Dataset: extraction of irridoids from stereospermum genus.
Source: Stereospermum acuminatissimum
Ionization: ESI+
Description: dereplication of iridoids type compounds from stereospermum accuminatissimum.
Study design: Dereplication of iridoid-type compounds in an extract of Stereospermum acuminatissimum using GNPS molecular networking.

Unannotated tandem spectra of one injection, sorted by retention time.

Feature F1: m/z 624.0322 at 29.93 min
++++ > 60 %: [622.0288]
++ 5–25 %: [540.0065,393.9709,413.9774,455.9883,477.9903,475.9933,331.9539,558.0166]
+ ≤ 5 %: [351.9594,289.9429,624.0352,269.9370,415.9730,290.9273,245.9369,287.9474,291.9388,247.9333,267.9405,541.0092,411.9815,309.9518,395.9659]

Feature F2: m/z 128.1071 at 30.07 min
++++ > 60 %: [128.1073]
++ 5–25 %: [86.0953,117.9369,85.9466]
+ ≤ 5 %: [46.0649]

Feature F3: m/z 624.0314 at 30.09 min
++++ > 60 %: [622.0289]
++ 5–25 %: [540.0056,393.9699,477.9888,475.9929,331.9545,413.9768,289.9433,351.9598]
+ ≤ 5 %: [558.0150,455.9876,269.9375,624.0338,290.9274,245.9368,247.9330,415.9732,329.9596,287.9468,333.9490,125.9914,274.9322,541.0078,291.9397,248.9799,395.9667,457.9845,311.9481]

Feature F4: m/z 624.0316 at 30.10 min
++++ > 60 %: [622.0283]
++ 5–25 %: [540.0054,393.9699,477.9897,455.9865,331.9530,475.9934,413.9767,289.9434,624.0343]
+ ≤ 5 %: [558.0175,269.9367,245.9367,351.9590,415.9731,290.9272,125.9918,287.9474,329.9566,247.9333,541.0075,457.9811,291.9386,373.9645,333.9483,292.9237,311.9463,353.9553,391.9745,267.9426,274.9319,476.9954]

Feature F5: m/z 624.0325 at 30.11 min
++++ > 60 %: [622.0288]
++ 5–25 %: [540.0058,393.9698,475.9947,477.9891,331.9533,455.9872]
+ ≤ 5 %: [558.0161,351.9606,413.9772,289.9435,624.0331,415.9729,287.9466,291.9378,125.9912,269.9365,290.9265,329.9573,267.9413,245.9375,311.9465,349.9647,541.0101,457.9830,373.9626]

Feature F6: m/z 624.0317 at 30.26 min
++++ > 60 %: [622.0293]
++ 5–25 %: [540.0058,393.9705,477.9893,331.9545,475.9932,289.9428,413.9772,558.0165,455.9868]
+ ≤ 5 %: [351.9595,624.0342,269.9371,287.9474,415.9734,291.9385,541.0106,309.9508,290.9271,125.9917,267.9413,352.9445,478.9901,274.9318,349.9647]

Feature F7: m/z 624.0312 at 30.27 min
++++ > 60 %: [622.0280]
++ 5–25 %: [540.0052,393.9700,477.9895,558.0150,331.9526,289.9433]
+ ≤ 5 %: [475.9938,415.9727,413.9760,351.9590,624.0327,287.9467,245.9358,455.9869,309.9518,274.9317,290.9272,457.9829,541.0065,247.9334,269.9370,349.9612,291.9385,125.9916,411.9801,267.9411,246.9210]

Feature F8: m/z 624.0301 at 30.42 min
++++ > 60 %: [622.0277]
++ 5–25 %: [540.0039,393.9694,475.9929,477.9890,413.9763,455.9862]
+ ≤ 5 %: [331.9520,558.0162,351.9584,290.9268,289.9428,415.9720,541.0070,624.0332,269.9360,247.9320,245.9362,309.9509,333.9494,287.9464,125.9919,274.9317,336.9494,329.9569,373.9618,457.9820,267.9406,349.9626]

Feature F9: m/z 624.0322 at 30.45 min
++++ > 60 %: [622.0289]
++ 5–25 %: [540.0057,393.9702,475.9932,477.9889,455.9873,413.9759,331.9533,351.9597,558.0166]
+ ≤ 5 %: [287.9478,289.9433,624.0327,415.9717,333.9482,541.0092,269.9374,274.9316,245.9369,478.9923,353.9571,125.9922,267.9406,292.9229,311.9473,247.9314,373.9670,329.9576]

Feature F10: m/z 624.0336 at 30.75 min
++++ > 60 %: [622.0279]
++ 5–25 %: [540.0056,393.9699,331.9532,477.9884,351.9591,475.9929,455.9866,413.9757]
+ ≤ 5 %: [287.9474,289.9431,624.0337,558.0159,415.9715,269.9362,245.9372,329.9577,290.9268,541.0079,291.9382,373.9627,395.9654,274.9317,125.9916]

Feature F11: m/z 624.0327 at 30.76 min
++++ > 60 %: [622.0289]
++ 5–25 %: [540.0060,393.9702,477.9892,475.9935,331.9533,455.9866,413.9767]
+ ≤ 5 %: [558.0161,289.9425,624.0355,351.9587,415.9722,269.9368,290.9272,329.9571,247.9324,287.9477,125.9922,541.0079,349.9643,311.9475,245.9372,291.9386]

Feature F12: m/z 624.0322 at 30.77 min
++++ > 60 %: [622.0280]
++ 5–25 %: [540.0047,393.9697,475.9935,413.9759,331.9527,477.9883]
+ ≤ 5 %: [455.9864,558.0168,624.0326,351.9598,289.9424,415.9718,541.0071,287.9478,245.9372,290.9270,274.9315,247.9325,269.9364,329.9576,333.9498,457.9821,291.9387,349.9633]
